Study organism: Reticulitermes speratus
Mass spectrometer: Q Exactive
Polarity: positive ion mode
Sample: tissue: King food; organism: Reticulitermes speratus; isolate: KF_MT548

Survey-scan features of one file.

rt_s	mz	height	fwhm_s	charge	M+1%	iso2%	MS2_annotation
1748	427.3783	3.1e6	11	1	29	4
1748	465.3340	1.6e6	11	1	32	7
1748	449.3602	4.6e5	10	1	31	-
1749	379.0135	2.1e5	7	-	-	-
1753	304.2150	2.5e5	15	-	-	-
1755	462.1466	3.1e7	12	1	44	27
1755	445.1201	4.4e6	12	1	38	23
1755	466.1395	6.7e5	12	1	23	-
1755	429.0886	4.0e5	12	1	42	24
1755	489.1463	1.9e5	12	1	32	-
1757	572.1533	2.3e5	11	1	49	-
1759	447.3468	1.9e7	11	1	32	5
1759	485.3025	5.6e6	9	1	31	5
1759	469.3282	1.6e6	9	1	29	5
1759	931.6436	2.5e5	8	1	68	-
1759	900.5593	1.2e5	8	1	45	-
1759	915.6683	1.1e5	8	-	-	-
1761	340.3573	2.2e5	9	1	25	-
1765	366.3730	4.9e5	11	1	27	-
1765	832.5130	1.6e5	15	1	44	-
1768	379.0137	4.4e5	13	-	-	-
1768	675.5441	3.2e5	11	1	37	9	SM 32:1;O2, C37H75N2O6P [M+H]+
1768	378.9779	1.9e5	18	-	-	-
1775	850.2518	3.2e5	9	-	-	-
1775	851.2524	2.8e5	9	1	74	44
1775	304.2340	1.7e5	48	1	19	-
1782	468.8451	6.2e5	10	-	-	-
1782	379.0137	4.2e5	5	-	-	-
1782	490.8171	2.0e5	13	-	-	-
1782	378.9778	1.7e5	5	-	-	-
1782	467.8024	1.6e5	9	-	-	-
1798	617.5019	1.9e5	11	1	40	-
1814	379.0136	1.3e5	6	-	-	-
1826	379.0136	1.1e5	10	-	-	-
1860	573.9005	3.3e6	12	1	19	-
1860	555.8540	2.7e6	12	-	-	-
1860	470.8457	6.3e5	12	-	-	-
1860	379.0136	5.0e5	7	-	-	-
1860	451.8145	4.5e5	12	-	-	-
1860	550.8754	4.2e5	12	-	-	-
1860	360.9906	1.6e5	7	-	-	-
1860	378.9780	1.5e5	23	-	-	-
1860	362.9909	1.4e5	7	-	-	-
1864	902.5762	2.6e5	11	1	52	19
1867	304.2628	1.5e5	55	-	-	-
1869	304.2339	1.8e5	40	1	20	-
1870	379.0136	2.5e5	6	-	-	-
1872	522.1501	2.1e5	9	1	49	28
1872	878.5762	1.3e5	8	1	46	-
1874	701.5596	1.6e5	12	1	43	-	SM 34:2;O2, C39H77N2O6P [M+H]+
1885	810.5287	4.4e5	14	1	57	17	PS 38:5, C44H76NO10P [M+H]+
1885	832.5107	1.3e5	14	1	45	-
1896	924.2709	2.0e5	9	1	93	79
1896	806.5701	1.9e5	12	1	49	-	PC 38:6, C46H80NO8P [M+H]+
1896	304.2191	1.4e5	159	-	-	-
1908	782.5702	3.2e5	9	1	40	13
1912	379.0136	2.6e5	7	-	-	-
1925	706.5386	1.9e5	12	1	40	15	PC 30:0, C38H76NO8P [M+H]+
1927	555.8539	1.3e6	10	-	-	-
1927	573.9003	9.0e5	10	-	-	-
1927	470.8455	1.9e5	10	-	-	-
1927	513.8427	1.8e5	10	-	-	-
1927	379.0137	1.4e5	10	-	-	-
1930	764.5226	1.3e5	9	1	37	-
1932	536.1662	5.1e7	12	1	52	36
1932	703.5753	2.4e6	12	1	43	12
1932	519.1394	3.9e5	12	1	48	51
1932	741.5307	3.6e5	18	1	50	15
1932	725.5573	3.5e5	12	1	54	10
1932	304.2149	2.0e5	15	-	-	-
1932	281.0480	1.8e5	12	1	15	-
1932	537.1237	1.8e5	12	-	-	-
1932	503.1073	1.6e5	12	1	48	27
1938	327.9040	1.1e5	1197	-	-	-
1943	740.5231	3.4e5	8	-	-	-	PE 36:4, C41H74NO8P [M+H]+
1963	645.5335	8.4e5	10	1	37	8
1963	732.5545	2.9e5	28	1	43	13
1963	667.5154	1.7e5	13	1	53	11
1964	683.4890	1.7e5	10	1	41	-
1966	304.2629	1.7e5	55	-	-	-
1978	782.5701	6.4e5	10	1	51	10
1980	690.5072	1.2e5	12	1	49	-
1981	717.5910	1.2e5	12	1	59	-	SM 35:1;O2, C40H81N2O6P [M+H]+
1983	379.0137	1.9e5	7	-	-	-
1983	705.5914	1.4e5	12	1	45	-	SM 34:0;O2, C39H81N2O6P [M+H]+
1983	311.9299	1.2e5	1492	-	-	-
1985	368.3887	1.2e5	11	1	25	-
1987	758.5700	1.0e6	16	1	48	13
1994	508.5818	1.6e5	11	1	32	-
1996	573.9005	1.3e6	7	-	-	-
1996	808.5858	7.4e5	13	1	51	13
1996	379.0137	1.2e5	7	-	-	-
2000	1000.2891	1.6e5	9	1	48	27
2002	999.2910	1.5e5	9	-	-	-
2002	998.2899	1.4e5	9	-	-	-
2004	812.5444	5.8e5	17	1	41	16
2008	784.5858	4.1e6	9	1	50	13
2008	822.5416	4.0e5	7	1	49	20
2008	806.5674	3.1e5	10	1	53	-
2008	834.5267	1.5e5	19	1	49	14
2008	850.4997	1.4e5	17	1	44	19
2009	304.2629	1.3e5	29	-	-	-
2012	573.9005	3.3e5	13	-	-	-
2013	729.5911	1.6e5	10	1	37	19	SM 36:2;O2, C41H81N2O6P [M+H]+
2022	716.5230	2.5e5	12	1	38	9	PE 34:2, C39H74NO8P [M+H]+
2029	798.6016	1.4e5	11	1	48	-
2031	766.5388	7.1e5	9	1	45	11	PE 38:5, C43H76NO8P [M+H]+
2031	804.4945	1.6e5	8	1	47	-
2031	788.5182	1.3e5	8	1	37	-
2034	379.0137	1.4e5	7	-	-	-
2042	742.5388	2.1e6	9	1	47	11	PE 36:3, C41H76NO8P [M+H]+
2042	780.4946	4.3e5	9	1	47	13
2042	764.5207	4.3e5	9	1	43	-	C41H76NO8P [M+Na]+
2042	802.4765	1.7e5	11	1	54	-
2046	379.0136	1.1e5	7	-	-	-
2047	304.2189	1.5e5	572	-	-	-
2063	573.9006	2.3e5	6	-	-	-
2063	304.2667	2.1e5	87	-	-	-
2067	610.1847	9.1e6	10	1	56	43
2067	734.5701	7.0e5	10	1	47	11
2068	731.6067	9.8e5	14	1	48	12	C41H84N2O6P+
2068	769.5623	1.9e5	10	1	43	12	C41H83KN2O6P+
2068	753.5888	1.4e5	15	1	44	-
2073	794.6064	3.2e5	10	1	46	12	PC O-38:5, C46H84NO7P [M+H]+
2082	760.5857	6.0e6	12	1	47	12	PC 34:1, C42H82NO8P [M+H]+
2082	798.5412	6.2e5	12	1	40	14
2082	782.5678	4.0e5	14	1	45	15
2082	379.0136	1.6e5	8	-	-	-
2088	770.6060	1.9e5	12	1	58	12
2096	750.5439	2.8e5	9	1	44	-
2096	673.5649	2.2e5	12	1	40	10
2101	824.5574	4.1e5	12	1	45	17	C44H84KNO8P+
2101	538.5196	2.0e5	12	1	37	-
2101	576.4755	1.3e5	12	1	30	-
2103	786.6014	3.4e6	14	1	48	13	PC 36:2, C44H84NO8P [M+H]+
2103	808.5832	2.9e5	10	1	48	-
2103	790.5597	1.6e5	19	-	-	-
2103	774.6005	1.2e5	12	1	53	-
2109	752.5594	6.8e5	11	1	42	13
2109	790.5162	1.4e5	11	1	49	21
2109	774.5407	1.3e5	11	1	45	-
2112	810.6014	5.8e5	12	1	48	14	PC 38:4, C46H84NO8P [M+H]+
2117	718.5387	9.1e5	11	1	45	11	PE 34:1, C39H76NO8P [M+H]+
2117	756.4947	2.3e5	9	1	36	15
2117	740.5207	1.8e5	11	1	54	-
2122	728.5595	1.3e6	11	1	45	10	C41H79NO7P+
2122	786.6014	9.1e5	13	1	48	15	PC 36:2, C44H84NO8P [M+H]+
2122	536.6132	4.5e5	11	1	37	9
2122	766.5146	2.8e5	9	1	37	14
2122	750.5413	2.4e5	11	1	52	-
2122	788.4974	1.3e5	9	-	-	-
2126	555.8540	1.8e6	11	-	-	-
2126	573.9004	1.4e6	9	1	19	-
2126	470.8455	3.7e5	11	-	-	-
2126	511.8723	2.6e5	13	-	-	-
2126	571.9053	2.6e5	13	-	-	-
2126	530.9032	2.4e5	13	-	-	-
2126	513.8428	2.2e5	11	-	-	-
2126	379.0136	1.9e5	8	-	-	-
2126	427.8146	1.9e5	11	-	-	-
2126	487.8724	1.5e5	11	-	-	-
2126	494.7491	1.3e5	11	-	-	-
2126	554.8698	1.3e5	17	-	-	-
2126	597.8043	1.2e5	13	-	-	-
2132	680.4808	5.7e6	8	1	47	12
2132	744.5546	4.2e6	9	1	45	12
2132	663.4541	3.7e6	8	1	45	11
2132	701.4100	2.7e6	8	1	48	13
2132	782.5103	9.0e5	9	1	45	17
2132	766.5366	8.6e5	9	1	47	9
2132	685.4357	4.1e5	9	1	51	13
2132	804.4923	3.2e5	9	1	55	17
2132	723.5118	1.9e5	8	1	47	-
2132	788.5184	1.9e5	9	1	49	-
2132	820.4657	1.7e5	11	1	49	24
2138	573.9003	4.5e5	10	-	-	-
2138	555.8538	2.8e5	12	-	-	-
2140	304.2629	1.4e5	28	1	25	-
2142	768.5544	9.8e5	11	1	45	10
2142	537.5358	4.3e5	10	1	43	-
2142	806.5106	2.2e5	11	1	60	18
2144	790.5345	1.7e5	9	1	49	-
2149	774.6008	1.3e5	11	1	33	-
2154	744.5546	1.3e6	10	1	43	12
2154	782.5106	2.8e5	10	1	46	13
2154	766.5362	2.3e5	10	1	50	-
2159	746.6065	6.0e5	15	1	49	15
2166	684.2035	3.6e6	10	1	64	47
2166	555.8540	1.0e6	11	-	-	-
2174	772.6219	1.9e5	11	1	46	-	PC O-36:2, C44H86NO7P [M+H]+
2185	379.0136	1.2e5	20	-	-	-
2187	796.6221	9.9e5	12	1	48	15
2190	762.6013	6.3e5	9	1	51	13	PC 34:0, C42H84NO8P [M+H]+
2192	704.5593	3.6e5	9	1	46	12	C39H79NO7P+
2198	728.5596	1.9e5	12	1	48	-
2200	772.6221	8.0e5	9	1	52	14	PC O-36:2, C44H86NO7P [M+H]+
2202	752.5592	6.1e5	10	1	48	-
2202	774.5408	1.2e5	13	1	59	-
2204	790.5151	1.7e5	13	1	43	-
2207	788.6170	2.3e6	12	1	48	14	PC 36:1, C44H86NO8P [M+H]+
2207	826.5730	3.0e5	11	1	43	18
2207	810.6004	1.7e5	12	1	50	16
2207	768.5308	1.5e5	10	1	48	17
2208	730.5751	6.2e5	10	1	42	12
2208	605.4549	1.2e5	10	1	29	-
2208	584.5255	1.1e5	10	1	41	-
2211	624.2365	2.9e5	13	1	63	37
2216	728.5594	3.5e5	10	1	45	-	C41H79NO7P+
2220	754.5752	4.5e6	9	1	45	13
2220	792.5311	1.1e6	9	1	47	17
2220	776.5570	9.4e5	11	1	53	12
2220	814.5130	3.4e5	11	1	46	18
2220	830.4870	1.9e5	11	1	51	20
2220	798.5390	1.7e5	9	1	56	-
2223	243.0194	2.6e5	9	-	-	-
2223	379.0137	2.2e5	11	-	-	-
2229	304.3085	1.2e5	42	-	-	-
2233	730.5753	5.2e6	10	1	46	12
2233	768.5297	1.1e6	10	1	48	16
2233	752.5570	9.5e5	10	1	47	-
2233	790.5122	3.4e5	10	1	47	-
2233	473.1322	2.1e5	589	-	-	-
2233	774.5389	1.9e5	10	1	42	-
2233	806.4846	1.8e5	12	1	44	-
2235	784.5257	2.9e5	13	1	52	-
2237	746.5700	1.3e6	13	1	50	11
2237	610.5410	1.2e5	16	1	48	-
2239	564.6444	1.4e5	12	1	40	-
2241	631.4700	1.5e5	15	1	30	-
2245	611.4203	1.2e5	17	1	37	36
2247	590.4914	3.0e5	17	1	44	35
2256	657.4859	7.4e5	9	1	38	11
2256	636.5566	6.9e5	9	1	46	11	DG 36:3, C39H70O5 [M+NH4]+
2263	758.2223	1.2e6	13	1	66	54
2265	748.6220	3.3e5	9	1	48	10	PC O-34:0, C42H86NO7P [M+H]+
2267	565.5670	2.0e5	9	1	35	-
2271	468.8453	5.1e5	6	-	-	-
2271	470.8457	3.0e5	10	-	-	-
2271	530.9032	2.7e5	11	-	-	-
2271	379.0135	1.8e5	10	-	-	-
2271	304.2629	1.4e5	162	-	-	-
2280	774.6377	4.3e5	14	1	47	14	PC O-36:1, C44H88NO7P [M+H]+
2285	555.8540	1.4e6	9	-	-	-
2293	336.8428	1.2e5	11	-	-	-
2295	730.5752	2.9e5	10	1	47	-
2307	698.2556	1.3e5	10	1	69	50
2311	732.5908	1.2e6	10	1	43	12
2311	770.5465	2.5e5	10	1	56	-
2311	754.5725	2.5e5	10	1	35	-
2311	792.5285	1.2e5	10	1	37	-
2319	342.8609	1.5e5	575	-	-	-
2323	633.4860	6.5e5	9	1	31	10
2323	612.5566	6.0e5	9	1	42	9	C37H70O5 [M+NH4]+
2328	782.6067	1.7e5	10	1	57	-
2335	659.5016	1.3e6	10	1	39	10
2335	638.5723	1.2e6	10	1	42	9	DG 36:2, C39H72O5 [M+NH4]+
2335	643.5275	2.1e5	10	1	42	-
2339	758.6063	4.1e5	12	1	55	12
2344	832.2413	3.9e5	12	1	82	67
2344	592.6757	3.3e5	10	1	42	10
2369	304.2629	1.2e5	14	1	27	-
2372	468.8452	5.2e5	10	1	17	-
2372	556.8556	4.8e5	11	-	-	-
2372	528.9040	1.9e5	15	-	-	-
2372	509.8725	1.6e5	13	-	-	-
2372	379.0135	1.6e5	8	-	-	-
2372	509.8483	1.5e5	13	-	-	-
2372	482.8973	1.4e5	13	-	-	-
2372	466.8510	1.2e5	13	-	-	-
2372	562.7371	1.2e5	13	-	-	-
2372	570.9077	1.2e5	13	-	-	-
2381	555.8540	2.1e6	6	-	-	-
2381	470.8456	5.0e5	11	1	15	-
2381	495.7965	1.7e5	13	-	-	-
2384	573.9005	1.8e6	6	-	-	-
2384	513.8428	2.9e5	6	-	-	-
2398	304.2629	1.3e5	20	-	-	-
2400	573.9006	1.5e6	8	1	18	-
2400	555.8540	7.4e5	12	1	27	-
2400	470.8458	3.8e5	9	-	-	-
2400	571.9053	2.9e5	8	-	-	-
2400	513.8425	2.7e5	14	-	-	-
2400	569.9063	2.4e5	14	-	-	-
2400	511.8723	2.0e5	12	-	-	-
2400	427.8144	1.7e5	14	-	-	-
2400	633.9581	1.5e5	14	-	-	-
2411	555.8540	8.6e5	9	1	20	-
2411	569.9060	2.1e5	9	-	-	-
2411	527.8594	1.8e5	9	-	-	-
2411	906.2600	1.7e5	11	1	84	69
2411	553.8588	1.5e5	9	-	-	-
2411	593.8101	1.5e5	9	-	-	-
2411	577.8361	1.3e5	9	-	-	-
2411	468.8450	1.3e5	9	-	-	-
2411	550.8754	1.2e5	9	-	-	-
2421	573.9005	1.7e6	15	-	-	-
2427	640.5879	2.8e5	9	1	46	-
2427	661.5174	2.6e5	9	1	55	-
2429	379.0132	1.3e5	8	-	-	-
2455	573.9004	1.2e6	7	-	-	-
2455	379.0135	1.2e5	11	-	-	-
2499	555.8540	1.9e6	14	1	26	-
2499	573.9005	1.8e6	12	1	21	-
2499	569.9060	5.4e5	16	-	-	-
2499	470.8456	5.2e5	16	-	-	-
2499	530.9032	4.2e5	16	-	-	-
2499	571.9053	4.0e5	16	-	-	-
2499	527.8592	3.5e5	14	-	-	-
2499	577.8361	3.3e5	16	-	-	-
2499	511.8722	3.2e5	16	-	-	-
2499	513.8427	2.9e5	14	-	-	-
2499	597.8040	2.8e5	16	-	-	-
2499	451.8146	2.7e5	16	-	-	-
2499	468.8453	2.6e5	16	-	-	-
2499	487.8721	2.5e5	16	-	-	-
2499	581.8304	1.7e5	16	-	-	-
2499	532.8985	1.6e5	16	-	-	-
2499	537.7471	1.5e5	16	-	-	-
2499	379.0133	1.3e5	10	-	-	-
2499	528.9038	1.3e5	16	-	-	-
2519	555.8541	3.2e6	8	-	-	-
2519	569.9062	8.6e5	9	-	-	-
2519	527.8594	6.7e5	9	-	-	-
2519	593.8100	5.6e5	8	-	-	-
2519	615.9115	5.5e5	11	-	-	-
2519	577.8359	5.3e5	11	-	-	-
2519	511.8723	4.7e5	11	-	-	-
2519	487.8723	3.8e5	11	-	-	-
2519	451.8147	3.5e5	9	-	-	-
2519	597.8043	3.1e5	9	-	-	-
2519	484.8978	2.3e5	11	-	-	-
2519	478.7753	1.8e5	11	-	-	-
2519	562.7371	1.7e5	11	-	-	-
2519	595.8090	1.5e5	11	-	-	-
2519	379.0135	1.4e5	15	-	-	-
2519	304.2148	1.2e5	63	-	-	-
2525	555.8540	9.0e5	11	-	-	-
2538	573.9005	1.4e6	5	-	-	-
2538	555.8540	5.4e5	9	-	-	-
2542	242.9255	2.2e5	622	-	-	-
2542	410.8482	1.3e5	139	-	-	-
2544	274.8732	2.7e5	660	-	-	-
2544	326.8867	1.5e5	141	-	-	-
2551	573.9003	3.2e5	9	-	-	-
2551	555.8542	1.5e5	13	-	-	-
2570	573.9005	3.5e6	10	-	-	-
2570	555.8540	3.3e6	8	-	-	-
2570	470.8457	9.3e5	8	-	-	-
2570	569.9061	8.9e5	10	-	-	-
2570	527.8594	7.1e5	8	-	-	-
2570	530.9032	6.9e5	10	-	-	-
2570	593.8101	6.2e5	8	-	-	-
2570	468.8454	5.7e5	10	1	14	-
2570	550.8755	4.8e5	8	-	-	-
2570	451.8145	4.5e5	10	-	-	-
2570	427.8147	3.8e5	8	-	-	-
2570	487.8722	3.7e5	10	-	-	-
2570	472.8406	3.6e5	10	-	-	-
2570	494.7493	2.7e5	10	-	-	-
2570	581.8300	2.4e5	8	-	-	-
2570	484.8980	2.4e5	12	-	-	-
2570	528.9042	2.3e5	10	-	-	-
2570	379.0137	1.7e5	8	-	-	-
2570	466.8513	1.7e5	8	-	-	-
2570	509.8731	1.7e5	12	-	-	-
2570	478.7752	1.6e5	10	-	-	-
2570	492.7497	1.4e5	10	-	-	-
2570	453.8090	1.3e5	12	-	-	-
2570	482.8971	1.2e5	14	-	-	-
2597	468.8455	1.5e5	21	-	-	-
2600	304.2629	1.5e5	237	-	-	-
2601	573.9005	7.9e5	8	-	-	-
2601	571.9052	1.7e5	17	-	-	-
2601	527.8593	1.4e5	21	-	-	-
2601	530.9034	1.2e5	17	-	-	-
2616	258.8994	3.0e5	678	-	-	-
2630	573.9004	8.4e5	7	1	19	-
2630	555.8539	5.5e5	7	1	30	-
2630	470.8458	2.2e5	7	-	-	-
2630	468.8455	2.1e5	10	-	-	-
2630	530.9034	1.7e5	12	-	-	-
2630	513.8426	1.7e5	10	-	-	-
2630	571.9054	1.7e5	7	-	-	-
2630	569.9062	1.6e5	12	-	-	-
2630	527.8594	1.4e5	10	-	-	-
2630	511.8723	1.3e5	12	-	-	-
2630	593.8098	1.3e5	12	-	-	-
2630	597.8044	1.3e5	7	-	-	-
2630	577.8361	1.2e5	12	-	-	-
2656	304.2339	1.8e5	43	-	-	-
2660	573.9005	1.0e6	6	1	24	-
2660	555.8540	8.7e5	6	1	27	-
2660	468.8452	3.2e5	10	-	-	-
2660	569.9060	2.6e5	8	-	-	-
2660	470.8458	2.4e5	6	-	-	-
2660	530.9032	2.1e5	8	-	-	-
2660	571.9053	2.1e5	6	-	-	-
2660	615.9115	1.7e5	10	-	-	-
2678	304.2629	1.6e5	77	-	-	-
2689	573.9005	7.3e5	11	1	22	-
